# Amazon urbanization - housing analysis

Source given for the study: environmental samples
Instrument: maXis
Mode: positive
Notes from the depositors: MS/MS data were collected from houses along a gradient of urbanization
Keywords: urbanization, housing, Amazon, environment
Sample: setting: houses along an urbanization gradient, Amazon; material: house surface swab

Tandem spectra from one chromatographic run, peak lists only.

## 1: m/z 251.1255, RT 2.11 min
251.125 100
235.092 7
234.124 14
233.138 9
231.092 8
219.064 8
217.144 7
216.111 7
211.102 9
211.007 7
209.120 8
196.990 7
189.127 12
189.091 13
171.115 8
161.061 7
117.051 9
112.051 9

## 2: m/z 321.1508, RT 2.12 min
321.152 100
319.133 68
319.089 16
305.105 15
303.141 85
291.081 14
287.153 15
264.140 15
261.070 18
231.010 14
221.099 14
215.020 14
213.077 14
207.063 16
183.084 15
179.069 15
139.078 14
130.060 15

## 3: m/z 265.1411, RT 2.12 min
265.140 100
260.097 16
249.146 13
249.113 17
223.095 14
218.068 16
209.121 23
207.078 14
205.087 14
200.091 12
191.103 11
190.064 11
172.078 17
161.092 12
145.061 11
119.085 13
99.080 12
95.091 14

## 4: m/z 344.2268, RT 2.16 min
328.204 23
327.200 100
283.183 14
260.094 16
247.124 18
247.096 14
239.155 15
195.123 20
193.090 15
193.054 27
191.070 15
185.081 84
181.052 24
177.111 25
158.044 17
153.053 19
133.085 26
123.044 14

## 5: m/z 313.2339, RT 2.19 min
313.232 100
295.200 16
295.046 16
265.165 15
260.033 13
251.043 17
249.081 14
241.111 14
228.100 14
212.074 14
205.094 14
197.088 17
166.076 18
159.072 13
144.133 15
133.085 14
103.075 13
97.065 14

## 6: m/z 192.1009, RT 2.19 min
192.102 100
173.084 10
169.971 9
167.977 22
162.070 16
161.060 9
157.103 11
155.109 10
151.960 11
149.952 9
138.048 10
133.984 12
133.092 12
129.057 10
123.036 10
119.025 10
113.097 10
95.084 8

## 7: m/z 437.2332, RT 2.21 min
437.233 100
435.221 10
435.134 10
401.078 11
283.081 9
276.065 11
265.141 13
263.094 14
251.124 38
249.118 10
239.129 12
239.081 14
237.111 19
223.092 14
209.076 15
187.070 13
183.100 11
169.046 9

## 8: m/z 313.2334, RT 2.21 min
313.236 100
275.078 15
264.230 12
256.127 14
255.123 12
241.037 12
234.099 12
232.090 14
223.176 12
209.154 13
209.048 16
199.070 15
171.101 14
169.049 13
167.107 12
163.102 14
150.067 12
138.095 14

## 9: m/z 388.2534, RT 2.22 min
388.255 32
373.194 32
372.228 87
371.227 100
277.083 36
256.121 34
225.103 42
218.135 32
208.142 39
207.137 70
207.106 36
189.125 36
188.125 66
155.044 38
149.023 48
133.085 65
127.041 42
125.095 49

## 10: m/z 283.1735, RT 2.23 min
283.174 100
267.182 15
265.144 44
247.133 13
239.150 14
225.033 15
223.144 16
223.089 16
219.144 13
195.126 18
177.163 14
177.112 53
161.065 22
134.093 16
133.086 71
99.042 16
89.060 29
87.050 13

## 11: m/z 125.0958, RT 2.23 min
125.094 58
108.044 33
107.083 100
98.036 32
96.091 31
84.960 30
81.069 32
81.033 30

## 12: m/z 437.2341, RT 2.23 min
437.236 100
333.133 7
300.067 7
283.152 7
279.108 10
277.046 7
268.087 7
265.116 7
251.121 11
249.141 9
239.126 8
239.087 7
223.098 9
209.076 16
183.099 8
181.051 7
139.040 10
95.047 7

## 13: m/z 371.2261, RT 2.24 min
371.226 78
369.294 35
369.185 39
369.124 43
301.150 35
269.097 32
247.121 33
241.040 36
239.148 32
224.098 49
213.010 32
209.081 46
177.112 100
171.102 56
169.049 46
104.069 34
97.070 33
89.066 35

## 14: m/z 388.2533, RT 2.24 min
371.227 100
352.165 29
335.161 31
227.099 29
207.139 52
201.128 31
191.070 31
190.145 28
189.124 46
178.094 29
177.109 53
157.041 29
149.022 28
133.087 51
123.078 48
113.133 35
95.084 34
89.058 30

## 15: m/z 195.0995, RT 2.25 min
195.100 100
183.077 22
179.066 19
177.091 20
167.977 18
167.113 21
156.078 20
153.050 18
151.042 19
149.969 27
149.094 20
145.030 19
144.045 20
133.086 30
132.088 21
112.042 31
109.068 23
91.053 21

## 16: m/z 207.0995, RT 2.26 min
207.096 100
196.062 46
194.064 64
187.101 52
186.091 52
171.108 47
156.058 57
150.103 50
149.098 57
144.090 47
140.043 67
127.966 46
125.100 46
123.080 47
107.049 46
105.068 46
100.044 46
95.089 58

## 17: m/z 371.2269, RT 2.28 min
371.228 100
369.195 40
369.117 35
312.093 33
311.093 33
285.099 48
283.189 32
209.151 30
193.095 43
189.130 31
185.083 41
171.096 31
171.073 30
158.094 30
153.092 32
133.083 78
127.077 33
89.063 39

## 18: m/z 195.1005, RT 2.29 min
195.100 100
179.072 20
179.029 20
177.116 21
177.090 18
177.058 23
158.089 17
155.064 16
153.124 20
152.049 17
151.048 22
148.123 18
148.052 18
135.045 17
133.070 22
119.081 17
115.080 16
94.075 20

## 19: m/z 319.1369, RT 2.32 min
319.135 100
317.196 9
303.143 9
261.133 16
246.159 8
235.068 8
207.046 8
197.154 9
197.081 11
195.009 7
185.089 10
184.078 8
182.056 13
163.059 10
161.066 8
119.094 9
95.051 8
91.039 7

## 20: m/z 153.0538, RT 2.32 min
153.056 100
141.045 35
140.991 37
139.029 27
135.109 31
131.059 36
130.042 29
127.035 36
125.102 46
125.061 38
124.041 38
112.051 34
111.062 35
107.084 52
95.049 56
93.034 94
81.077 41
81.031 33

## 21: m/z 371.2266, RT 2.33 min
371.226 72
337.122 28
287.073 22
283.135 28
253.009 24
229.132 27
209.079 23
199.094 24
197.122 22
197.080 29
194.121 24
193.037 24
183.063 25
175.064 25
154.048 24
137.097 26
133.087 100
103.037 22

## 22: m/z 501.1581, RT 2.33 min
501.157 100
354.110 13
314.243 12
299.150 17
297.186 13
283.157 22
270.144 18
267.176 13
267.149 15
264.059 14
259.155 13
255.120 18
241.142 29
213.129 16
199.044 12
187.065 13
153.065 14
111.049 13

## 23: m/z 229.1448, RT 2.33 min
216.091 39
211.133 69
193.124 71
193.081 100
187.084 39
181.997 41
171.089 38
171.070 38
169.124 41
169.097 42
169.079 38
169.051 74
168.078 55
165.088 39
153.090 81
151.110 48
99.042 76
85.066 42

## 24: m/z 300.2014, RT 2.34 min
300.202 6
285.181 7
284.178 16
283.175 100
268.072 4
229.093 4
177.114 8
161.069 5
137.057 5
133.087 13
89.060 14

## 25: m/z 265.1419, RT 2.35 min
248.160 81
247.124 81
231.142 78
230.108 79
223.050 93
211.116 80
205.150 81
203.073 89
186.053 76
185.083 89
155.113 88
145.109 71
127.104 84
111.039 71
109.068 72
105.069 82
99.044 100
95.087 82

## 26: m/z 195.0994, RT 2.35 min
195.099 100
179.105 40
179.068 63
177.093 44
173.099 32
168.078 36
167.064 38
166.086 36
151.034 84
139.108 34
136.079 34
135.119 40
131.041 35
118.092 34
109.022 34
97.029 35
93.067 69
85.065 45

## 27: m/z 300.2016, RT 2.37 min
300.204 6
284.181 7
283.176 100
177.112 8
133.085 16
89.059 14

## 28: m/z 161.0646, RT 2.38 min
161.064 100
148.060 12
143.104 12
143.072 19
142.093 18
139.054 9
137.984 9
136.054 9
132.056 10
127.075 9
126.044 10
125.096 9
125.060 10
124.083 12
124.046 9
117.040 10
115.080 12
97.097 9

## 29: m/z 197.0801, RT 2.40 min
197.082 100
186.053 17
185.061 17
182.088 17
181.086 25
180.064 14
179.102 18
179.073 42
166.061 15
165.037 13
151.041 53
124.068 13
113.101 15
109.071 15
103.077 14
99.042 15
95.051 20
93.071 23

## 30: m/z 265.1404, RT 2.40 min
265.142 100
261.063 32
249.146 62
247.135 60
229.126 41
220.084 37
215.063 47
211.111 31
209.123 38
206.980 37
203.109 34
194.083 32
191.076 55
183.119 31
181.089 35
161.065 39
149.029 45
133.067 33

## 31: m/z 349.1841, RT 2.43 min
349.185 100
347.264 2
347.198 3
333.168 2
331.155 2
313.176 2
307.067 2
282.132 2
250.149 2
241.086 2
225.096 3
193.095 2
186.086 6
185.082 29
183.068 2
154.060 2
153.056 10
127.044 2

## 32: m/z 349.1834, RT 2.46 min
349.184 100
347.176 5
311.112 2
298.165 2
293.069 3
271.116 2
210.077 3
209.075 2
192.107 3
187.084 4
186.084 14
185.081 31
154.059 4
153.055 8
133.090 3
125.058 2
123.047 2
101.060 3

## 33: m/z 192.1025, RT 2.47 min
192.101 100
187.030 7
175.123 11
172.052 9
171.042 8
168.080 12
167.012 7
159.100 7
159.065 8
157.051 7
149.089 7
141.981 10
135.109 8
135.081 7
129.066 8
109.103 8
105.974 7
104.030 7

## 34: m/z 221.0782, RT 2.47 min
221.076 100
217.074 22
209.091 30
205.120 26
205.086 26
204.089 32
203.146 23
202.084 28
187.133 24
187.106 24
168.052 24
167.105 33
164.076 24
163.084 22
138.032 24
125.097 24
119.085 24
119.046 24

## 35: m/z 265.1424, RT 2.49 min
265.141 100
255.040 27
249.150 44
249.111 44
246.156 50
246.136 27
223.135 29
213.130 34
203.112 26
183.117 28
133.083 32
127.080 39
123.113 27
113.063 27
108.094 30
107.084 49
99.044 30
95.086 28

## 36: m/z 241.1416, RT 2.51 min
241.141 100
225.057 18
223.134 40
207.138 16
205.123 22
205.088 17
201.046 21
182.088 17
166.078 16
149.097 22
148.081 19
144.064 17
135.044 16
132.106 18
131.118 17
125.095 22
101.059 15
99.045 16

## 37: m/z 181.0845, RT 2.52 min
181.084 87
165.120 49
165.092 63
165.052 47
163.155 57
163.077 54
161.072 58
158.061 44
155.068 76
154.082 56
153.070 44
141.959 100
139.113 46
136.079 51
123.081 44
119.016 49
105.073 51
85.065 44

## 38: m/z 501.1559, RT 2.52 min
501.156 100
474.298 11
327.155 10
313.232 10
299.133 10
283.151 13
273.034 10
271.142 12
241.143 29
223.090 9
221.984 9
221.147 12
215.069 12
210.092 10
205.083 9
159.080 10
149.097 11
137.060 10

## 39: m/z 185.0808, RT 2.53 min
185.083 100
179.024 8
170.062 10
169.090 12
167.107 26
167.067 15
155.054 9
154.061 22
153.054 52
151.076 16
149.057 12
143.054 11
139.110 8
125.096 21
123.080 21
123.044 8
118.053 12
110.036 13

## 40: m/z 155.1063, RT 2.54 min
155.108 100
144.057 49
143.045 44
141.097 62
138.128 63
138.020 56
127.111 58
122.043 60
117.038 57
113.019 47
112.051 51
111.078 92
110.008 44
109.070 50
97.066 51
95.083 56
93.067 56
91.059 44

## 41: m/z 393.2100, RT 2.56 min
393.209 100
377.321 7
373.159 5
335.103 5
305.147 5
286.113 5
270.138 5
252.109 5
237.117 5
224.160 5
216.108 5
209.078 22
200.044 6
195.117 5
149.023 8
137.060 6
127.073 5
83.084 5

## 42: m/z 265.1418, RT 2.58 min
265.139 100
249.149 55
247.133 17
220.086 19
217.086 19
215.065 18
207.089 18
205.081 23
191.106 18
183.081 17
178.081 23
178.062 17
169.931 17
147.080 18
143.104 18
111.973 18
97.100 19
95.088 17

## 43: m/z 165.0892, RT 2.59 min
165.090 100
158.029 23
154.045 36
149.145 28
149.119 25
149.094 34
147.077 23
139.078 26
137.081 32
125.979 23
124.083 30
123.082 25
121.101 28
109.068 23
109.051 29
84.959 40
83.086 30
80.053 31

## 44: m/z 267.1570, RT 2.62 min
267.156 100
251.131 7
249.150 24
249.111 12
248.116 7
231.145 9
221.155 7
221.126 7
210.121 7
207.138 9
203.147 7
191.108 10
189.126 13
183.079 7
169.084 8
149.094 7
135.109 7
125.067 9

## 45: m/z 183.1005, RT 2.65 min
183.099 100
170.060 22
167.077 16
167.043 15
165.092 28
161.066 25
159.969 18
156.139 60
155.113 15
155.069 30
139.053 16
137.095 23
125.062 18
123.044 22
112.086 18
107.049 15
97.065 26
93.071 48

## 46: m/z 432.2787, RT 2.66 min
432.278 53
416.254 16
415.253 100
267.160 17
253.085 17
249.112 22
246.091 15
241.139 17
231.152 15
211.018 15
209.089 16
209.053 15
207.106 15
197.214 16
177.108 25
133.086 26
131.068 19
89.062 24

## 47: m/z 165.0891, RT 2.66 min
165.091 100
153.058 20
152.979 26
149.094 23
149.058 16
147.081 16
145.034 18
139.115 18
133.063 16
124.083 12
123.047 24
121.105 20
121.061 12
119.085 21
118.090 22
107.084 19
97.991 16
91.052 19

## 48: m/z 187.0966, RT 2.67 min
187.095 61
171.097 21
170.127 20
169.167 20
169.084 99
168.112 25
164.096 20
156.065 36
154.055 29
151.112 34
151.075 64
141.091 61
138.954 21
126.060 30
123.115 38
123.081 100
97.064 19
95.085 30

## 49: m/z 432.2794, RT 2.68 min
432.281 47
417.253 13
416.258 12
415.252 100
267.164 20
264.159 11
252.102 12
251.127 15
249.117 15
247.091 17
238.123 13
211.139 16
181.048 18
168.026 12
133.087 29
127.039 11
124.026 10
89.058 11

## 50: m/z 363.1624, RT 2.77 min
363.163 100
361.186 3
345.135 3
323.111 3
306.158 3
305.158 16
217.121 2
183.104 3
167.107 2
165.122 2
162.068 2
153.088 2
143.104 3
141.092 3
137.063 2
132.060 3
129.032 3
89.061 5

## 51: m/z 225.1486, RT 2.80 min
225.152 78
209.156 38
209.080 37
207.139 100
191.147 36
189.127 50
181.048 82
165.093 43
155.071 62
147.118 42
140.047 48
127.111 38
124.119 31
123.116 50
123.082 44
109.100 41
99.044 71
95.085 35

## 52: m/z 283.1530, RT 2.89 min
283.152 100
267.172 15
267.120 8
265.141 33
247.165 11
247.131 13
193.126 7
193.084 8
189.091 10
165.091 13
145.104 8
137.093 8
133.086 10
127.072 9
112.085 12
101.057 10
99.044 8
89.060 9

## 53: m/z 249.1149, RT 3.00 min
249.117 100
233.069 10
232.106 4
231.124 5
228.106 5
227.104 17
213.113 4
205.091 4
204.079 5
203.133 3
189.043 4
183.080 3
173.061 3
169.069 3
161.065 6
157.083 3
125.095 3
107.084 3

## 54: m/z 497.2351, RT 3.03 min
497.238 68
495.242 100
438.236 4
437.236 10
411.182 5
315.150 4
267.157 16
265.146 5
259.075 4
251.125 4
182.054 4
181.051 9
151.039 7
127.037 5

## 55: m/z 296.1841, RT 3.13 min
296.185 100
279.186 18
279.140 40
277.149 27
261.139 28
257.256 19
253.082 18
237.089 23
221.135 36
205.094 29
180.104 26
177.110 35
168.103 21
141.054 23
133.084 49
124.077 32
99.078 28
89.058 24

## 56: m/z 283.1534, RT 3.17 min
283.150 92
267.173 26
265.143 41
251.125 16
249.144 16
248.155 18
247.243 15
247.149 16
205.129 19
189.129 18
183.099 23
135.080 18
133.088 19
125.060 17
113.087 15
112.087 100
99.042 24
89.062 17

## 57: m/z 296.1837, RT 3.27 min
296.187 25
279.134 18
261.149 23
223.129 16
221.141 22
199.126 19
177.111 28
176.111 16
155.100 36
133.086 100
133.064 20
124.079 29
117.091 17
111.076 28
107.052 17
102.068 25
89.059 77
80.053 27

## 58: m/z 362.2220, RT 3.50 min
362.220 65
360.246 28
345.180 30
327.211 37
325.198 29
309.210 34
307.187 28
221.133 35
209.111 37
183.148 53
179.066 33
177.113 59
171.102 27
155.100 34
137.061 30
133.086 100
102.066 31
89.059 91

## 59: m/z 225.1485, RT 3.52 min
225.146 84
209.154 25
209.112 13
207.136 100
193.098 14
191.106 14
189.126 15
167.107 15
151.111 16
149.098 14
133.101 29
127.109 16
123.114 13
121.104 20
119.088 16
113.057 18
109.102 31
93.071 16

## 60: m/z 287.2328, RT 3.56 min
287.234 13
185.173 22
184.169 100

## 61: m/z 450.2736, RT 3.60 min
309.183 7
267.157 21
265.162 15
243.152 17
221.138 25
199.124 21
178.116 10
177.112 58
155.099 24
146.094 7
134.087 8
133.086 100
124.080 22
111.072 8
102.067 16
89.059 67
87.045 9
80.055 8

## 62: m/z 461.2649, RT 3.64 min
444.311 24
383.214 24
303.167 25
285.095 26
281.171 31
280.122 27
279.156 27
279.115 24
232.130 26
221.135 48
210.116 37
188.100 33
177.113 100
166.090 41
144.076 45
133.085 77
115.076 26
89.060 73

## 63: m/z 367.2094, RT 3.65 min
367.210 100
365.193 21
365.151 6
351.196 4
349.197 13
309.165 12
257.130 5
251.125 20
209.119 6
205.128 12
202.107 4
185.114 7
184.076 5
183.149 8
183.102 11
156.138 5
149.098 5
139.075 6

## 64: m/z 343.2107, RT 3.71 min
341.263 31
325.201 57
308.188 33
308.151 33
307.199 30
289.178 65
265.179 31
265.143 30
221.120 43
211.164 32
193.163 33
181.051 100
167.105 35
161.096 56
143.106 50
141.092 50
125.093 64
121.066 27

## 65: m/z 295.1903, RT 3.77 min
295.191 75
279.159 53
276.200 51
259.169 70
211.129 50
210.118 64
198.223 100
195.104 51
167.106 84
165.080 69
159.118 51
153.094 62
149.129 62
145.101 53
145.049 66
101.062 65
99.042 98
85.027 61

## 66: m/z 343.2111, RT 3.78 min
325.201 84
309.205 100
221.119 54
210.127 48
209.116 40
191.108 61
181.049 86
173.118 96
165.087 50
159.113 45
155.106 78
135.080 42
111.045 39
109.064 47
107.085 76
101.059 42
99.044 56
95.086 46

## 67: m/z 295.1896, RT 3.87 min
295.188 100
293.206 31
293.177 51
279.163 41
277.181 34
276.198 32
276.161 27
195.099 41
183.105 29
167.105 37
153.090 55
146.051 25
145.049 28
139.075 25
127.040 26
125.097 30
111.082 43
85.028 30

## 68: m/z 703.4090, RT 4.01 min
703.402 49
701.424 39
700.932 27
615.852 16
477.235 15
474.719 14
351.216 44
343.105 16
317.706 16
276.159 14
265.165 22
221.140 32
199.120 15
181.047 16
177.112 69
166.094 16
133.086 100
89.059 30

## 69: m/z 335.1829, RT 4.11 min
335.182 100
319.158 6
318.163 6
317.202 6
316.176 5
301.181 6
299.164 10
277.138 6
240.269 12
238.118 6
235.133 6
211.150 7
195.118 6
173.133 10
167.065 7
153.090 9
124.085 10
109.101 6

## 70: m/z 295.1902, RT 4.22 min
295.193 90
293.173 52
277.180 51
261.187 38
259.207 59
259.169 42
249.185 40
210.125 38
209.117 96
189.124 43
159.118 73
147.118 47
145.101 43
145.048 100
127.112 66
125.097 37
119.086 50
85.028 44

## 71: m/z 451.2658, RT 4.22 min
451.264 100
449.253 35
433.260 10
431.237 8
279.055 9
251.161 8
233.117 9
227.128 10
223.091 7
213.112 9
205.124 8
166.089 8
155.105 7
135.084 7
133.085 13
107.084 8
102.067 15
97.103 8

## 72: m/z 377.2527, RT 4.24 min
375.262 12
375.184 16
361.236 14
360.245 23
359.244 100
357.234 10
343.223 16
285.203 11
263.124 10
256.262 12
218.145 22
217.144 77
199.136 11
149.099 11
143.105 10
125.096 25
107.084 13
97.101 20

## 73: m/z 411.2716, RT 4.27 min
409.255 100
395.234 48
394.260 70
393.264 61
377.270 79
377.235 55
295.189 50
211.129 48
209.114 99
167.108 55
167.028 49
155.108 47
153.091 47
144.107 45
143.106 65
141.087 50
127.114 47
125.097 100

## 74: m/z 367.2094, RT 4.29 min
367.209 100
365.227 13
365.193 25
352.276 9
351.214 15
349.200 12
331.188 10
331.160 8
329.212 10
229.142 11
215.092 11
209.123 10
183.097 9
165.092 8
163.149 9
159.075 10
127.077 10
101.060 14
